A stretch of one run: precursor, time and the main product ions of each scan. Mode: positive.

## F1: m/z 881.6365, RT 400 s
dominant, above 30% of base peak: 87.0382 117.0858 137.1046 157.1187 166.1232 175.1318 204.1541 233.1738 262.1944 291.2141
intermediate, 5-30%: 99.0748 101.0914 108.0818 115.0684 145.1174 159.1370 173.1125 195.1454 300.2236 309.2257 349.2575 367.2675 378.2764 387.2945 426.3102 483.3603 541.3917 657.4767

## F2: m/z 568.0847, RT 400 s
dominant, above 30% of base peak: 108.0810 117.0855 137.1019 175.1314 233.1747 411.3634 485.3816 486.3863
intermediate, 5-30%: 81.0623 83.0793 87.0375 89.0458 99.0757 101.0884 115.0701 118.0892 157.1189 166.1241 195.1493 204.1507 282.2729 292.2146 349.2644 367.2664 407.2956 412.3680 425.3072 550.5231

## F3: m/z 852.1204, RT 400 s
dominant, above 30% of base peak: 117.0865 137.1019 175.1295 204.1520 233.1734 262.1947 291.2176
intermediate, 5-30%: 87.0386 99.0746 101.0906 108.0815 115.0711 157.1190 159.1346 166.1258 176.1310 195.1478 234.1780 251.1845 263.1990 291.7176 320.2392 349.2606 407.3015 425.3162 483.3528 541.3976 657.4853

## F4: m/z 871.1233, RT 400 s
dominant, above 30% of base peak: 871.1198
intermediate, 5-30%: 99.0771 117.0862 157.1031 175.1303 186.1224 206.1372 233.1691 244.1664 273.1867 302.2066 331.2247 360.2610 389.2503 447.2953 448.2931 505.3348 563.3758 621.4153 679.4547 737.5087 738.5071 795.5493 853.5906 854.5820 862.5932 868.6536 869.1561

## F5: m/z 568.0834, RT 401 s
dominant, above 30% of base peak: 108.0807 117.0867 175.1306 411.3617 485.3797
intermediate, 5-30%: 79.0586 87.0373 99.0736 101.0906 115.0714 137.1035 157.1177 166.1218 195.1444 204.1547 224.1738 233.1737 234.1793 291.2152 349.2513 367.2693 412.3647 485.4361 486.3375 486.3838 487.3889 541.3937 565.5685

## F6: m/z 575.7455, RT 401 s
dominant, above 30% of base peak: 99.0753 108.0800 115.0706 117.0842 166.1256 175.1317 233.1763 412.3661 413.3694 447.2938
intermediate, 5-30%: 87.0391 101.0899 133.0839 137.1032 157.1025 186.1222 196.1489 215.1483 253.8438 259.8484 264.1870 278.2195 313.1937 331.2056 411.3613 427.2995 563.3726 573.4517

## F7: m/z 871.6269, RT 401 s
dominant, above 30% of base peak: 871.6263
intermediate, 5-30%: 117.0864 157.0980 157.1189 175.1299 186.1209 233.1767 244.1650 273.1830 291.2177 302.2089 331.2247 360.2469 447.2904 505.3334 563.3750 621.4193 622.4164 679.4601 680.4644 737.5060 738.5075 795.5616 854.5905 862.6255 868.6426 869.1497 869.6589

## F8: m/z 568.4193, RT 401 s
dominant, above 30% of base peak: 108.0813 117.0864 137.1034 175.1315 411.3633 485.3823 486.3799
intermediate, 5-30%: 77.0572 87.0399 99.0753 101.0914 115.0727 157.1200 166.1251 176.1336 204.1574 233.1755 234.1744 251.1867 252.8507 289.2052 299.2578 309.2232 367.2649 412.3656 425.3054 565.4537 565.5753

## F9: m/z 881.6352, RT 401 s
dominant, above 30% of base peak: 108.0810 117.0879 157.1202 175.1288 204.1527 233.1753 291.2145 320.2337 349.2568
intermediate, 5-30%: 87.0392 99.0742 101.0912 115.0703 137.1013 166.1264 173.1172 176.1337 217.1023 262.1952 309.2254 320.7360 378.2789 378.7852 387.2885 483.3491 599.4424 852.1246 879.5702

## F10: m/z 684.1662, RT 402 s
dominant, above 30% of base peak: 108.0820 117.0865 175.1315 233.1748
intermediate, 5-30%: 87.0387 99.0753 101.0914 115.0717 133.0815 137.1054 157.1188 166.1249 173.1540 176.1365 177.1423 195.1487 204.1543 215.1658 224.1660 234.1778 291.2184 309.2318 367.2665 425.3211 483.3473 599.4421 680.5565 682.5602

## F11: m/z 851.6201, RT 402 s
dominant, above 30% of base peak: 117.0863 166.1248 175.1303 204.1514 233.1737 262.1941 291.2173
intermediate, 5-30%: 87.0392 99.0750 101.0909 108.0815 115.0713 137.1028 157.1196 159.1346 173.1154 176.1349 195.1473 234.1790 291.7182 320.2383 320.7397 349.2593 407.3000 425.3126 483.3514 541.3936 599.4421

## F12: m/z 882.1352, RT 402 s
dominant, above 30% of base peak: 117.0866 137.1037 175.1314 233.1741 262.1948 291.2165 349.2596
intermediate, 5-30%: 99.0760 101.0879 108.0788 115.0681 157.1200 166.1298 204.1535 217.0999 271.1910 291.7141 320.2355 368.2642 378.2860 407.3065 416.3016 416.8099 445.8242 465.3563 483.3474 657.4865 880.5951

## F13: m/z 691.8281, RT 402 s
dominant, above 30% of base peak: 108.0810 117.0852 137.1039 157.1209 166.1257 175.1321 195.1480 215.1477 233.1724 447.2915 689.5265
intermediate, 5-30%: 81.0248 99.0744 115.0703 186.1223 204.1497 206.1369 227.1971 234.8315 244.1638 259.8513 293.2033 389.2520 541.3939 563.3827 621.4230 622.4245 679.4597

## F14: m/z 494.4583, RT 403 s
dominant, above 30% of base peak: 240.2303 258.2416
intermediate, 5-30%: 241.2332 259.2458 318.7936 327.2463 381.8018 424.7958 426.7940 469.7985 489.8044 490.8061 492.4135
minor, below 5%: 76.0659 87.0364 157.1140 208.8846 210.1185 242.2159 264.2663 285.8298 292.7977 317.7959 381.1534 428.8048 444.8130 447.2945 454.0615

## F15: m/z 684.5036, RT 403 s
dominant, above 30% of base peak: 108.0804 117.0869 137.1026 175.1288 233.1721
intermediate, 5-30%: 87.0373 99.0747 101.0909 115.0699 115.1059 157.1226 166.1237 173.1527 176.1331 195.1460 204.1597 214.1549 224.1713 231.1610 234.1816 243.1750 262.1958 291.2138 365.1323 599.4453 681.5385 682.4516 682.5390

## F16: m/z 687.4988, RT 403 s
dominant, above 30% of base peak: 87.0395 99.0754 108.0814 115.0707 117.0858 137.1012 175.1303 195.1460 233.1771 291.2148
intermediate, 5-30%: 118.0916 157.1203 159.1394 166.1302 173.1530 176.1353 185.1247 204.1535 214.1548 262.1931 272.1975 465.3468 541.4089 679.4570 684.5585 685.4315 685.5126 685.5565

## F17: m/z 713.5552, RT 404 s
dominant, above 30% of base peak: 713.5537
intermediate, 5-30%: 99.0742 101.0898 108.0814 115.0709 117.0880 175.1305 233.1735 331.2253 389.2498 447.2955 679.4734 680.4568 710.5523 711.5771
minor, below 5%: 166.1260 187.1070 195.1423 206.1308 215.1467 224.1624 244.1644 269.7183 334.8456 418.2331 485.3360 505.3409 563.3980

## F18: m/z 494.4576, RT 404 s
dominant, above 30% of base peak: 240.2304 426.7924 489.8045
intermediate, 5-30%: 125.0917 166.9859 226.2190 227.1965 241.2437 244.2268 244.8920 258.2457 259.2528 273.2277 277.2209 282.9902 285.8170 318.7596 324.8352 337.8169 372.2475 381.2645 381.7932 415.8047 471.8015 474.3166 487.8159 490.8093 494.4598

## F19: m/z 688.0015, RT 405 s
dominant, above 30% of base peak: 108.0800 117.0866 137.1023 175.1321 233.1732 272.1965
intermediate, 5-30%: 81.0254 87.0379 101.0910 115.0700 115.1048 157.1192 159.1360 166.1248 173.1487 195.1430 227.2037 231.1952 235.1622 262.1999 349.2595 401.2310 407.3078 679.4635 685.4438 685.5081 685.5597 686.4395

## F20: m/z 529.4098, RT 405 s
dominant, above 30% of base peak: 529.4067
intermediate, 5-30%: 99.0763 171.1336 193.1330 199.1296 237.2236 244.8895 248.0465 270.1994 306.2678 319.0475 327.2065 331.2610 348.1067 357.2089 385.3352 465.7790 467.3972 471.8863 471.9222 481.2053 482.6922 487.8146 496.3115 507.2289 508.4298 526.3540 526.7479

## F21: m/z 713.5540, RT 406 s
dominant, above 30% of base peak: 713.5530
intermediate, 5-30%: 117.0885 137.1027 175.1321 233.1744 273.1871
minor, below 5%: 100.0777 135.1013 157.1204 166.1220 173.1530 195.1469 209.0264 228.2030 244.1643 291.2152 302.2108 307.2657 317.8951 367.2644 447.2834 505.3362 506.3301 621.4378 680.4710 710.5951 710.7949 711.5553

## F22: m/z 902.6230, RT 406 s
dominant, above 30% of base peak: 902.6166
intermediate, 5-30%: 215.1466 272.1769 307.1441 308.1917 361.0113 445.2750 447.2944 561.3718 561.4429 619.4034 621.4203 679.4576 737.4954 899.6352 900.1494 900.6456 900.7003
minor, below 5%: 102.0943 159.1058 159.1331 173.1347 186.1292 273.2076 359.0664 505.8615 861.0867 899.1352

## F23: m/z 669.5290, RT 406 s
dominant, above 30% of base peak: 669.5254
minor, below 5%: 175.1337 189.1597 235.1696 277.1445 294.0315 354.2367 357.0649 389.2608 407.3152 412.3701 423.3644 537.0164 546.2219 595.5912 602.3076 617.4189 623.0082 631.3965 643.5807 645.5762 647.3062 649.5605 666.4627 666.5353 667.3964 667.5183 667.5675

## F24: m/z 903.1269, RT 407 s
dominant, above 30% of base peak: 901.6205 903.1236
intermediate, 5-30%: 115.0716 175.1349 447.2925 899.6435 900.1374 900.7162
minor, below 5%: 99.0731 177.1167 231.1609 283.2609 293.2007 303.2164 324.9890 389.2640 487.7708 503.3221 505.3409 563.3859 680.4565 737.5071 795.5795 820.3934 838.8950 899.1201 900.6417 901.1551

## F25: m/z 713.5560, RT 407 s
dominant, above 30% of base peak: 713.5533
intermediate, 5-30%: 108.0838 117.0852 166.1261 173.1523 175.1321 215.1479 233.1720 563.3734 617.4396 621.4203 710.4857 711.5565
minor, below 5%: 101.0861 123.0898 157.1194 159.1388 186.1195 195.1434 196.1414 228.2048 233.1124 291.2125 323.2620 389.2626 603.1723 617.4766 711.1407

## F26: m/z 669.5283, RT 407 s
dominant, above 30% of base peak: 669.5269
minor, below 5%: 115.0725 137.0072 204.1602 227.2020 233.1416 253.8460 299.2599 311.2077 311.3049 312.2559 323.2726 344.1240 355.0664 359.3315 365.1383 366.1381 389.0163 391.0883 575.4930 580.6899 589.4231 643.6000 661.9530 666.3453 666.5583 667.4847 667.5436

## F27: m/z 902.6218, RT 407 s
dominant, above 30% of base peak: 902.6219
intermediate, 5-30%: 244.1644 273.1910 679.4670 899.1389 899.6359 900.1501 900.6473
minor, below 5%: 81.0236 99.0761 115.0674 117.0874 157.1189 175.1297 215.1453 216.1706 231.1668 331.2284 389.2594 445.2722 447.3019 505.3288 563.3656 680.4652 795.5425 796.5294 853.5969 900.7029

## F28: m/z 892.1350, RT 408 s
dominant, above 30% of base peak: 99.0755 101.0909 115.0728 117.0855 157.1189 175.1315 186.1217 215.1454 233.1785 244.1636 264.1852 272.1801 273.1873 301.2010 302.2073 302.7076 328.7477 331.2287 355.0689 371.1059 505.3472 563.3753 679.4661 737.5036 795.5421 888.1029 888.6052 889.1003

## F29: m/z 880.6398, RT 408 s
dominant, above 30% of base peak: 108.0803 117.0865 137.1042 157.1196 166.1256 175.1306 233.1727 262.1952 291.2147 349.2579
intermediate, 5-30%: 87.0388 99.0752 101.0928 115.0698 195.1463 204.1536 217.0968 217.1773 251.1845 287.1883 291.7227 320.2379 320.7359 367.2722 378.2813 407.3045 425.3119 878.1278

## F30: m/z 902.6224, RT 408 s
dominant, above 30% of base peak: 902.6237
intermediate, 5-30%: 679.4637 900.1478 900.6462
minor, below 5%: 117.0864 157.0992 175.1311 176.1333 186.1210 214.1369 215.1415 233.1709 273.1867 331.2132 389.2497 447.2997 532.4060 561.3652 563.3774 621.4176 680.4619 737.5004 795.5330 796.5562 853.5862 898.6788 899.1243 899.6608

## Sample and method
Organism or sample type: Homo sapiens
Instrument: maXis
Material: skin
Clinical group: healthy
Study: DrugMetabolism
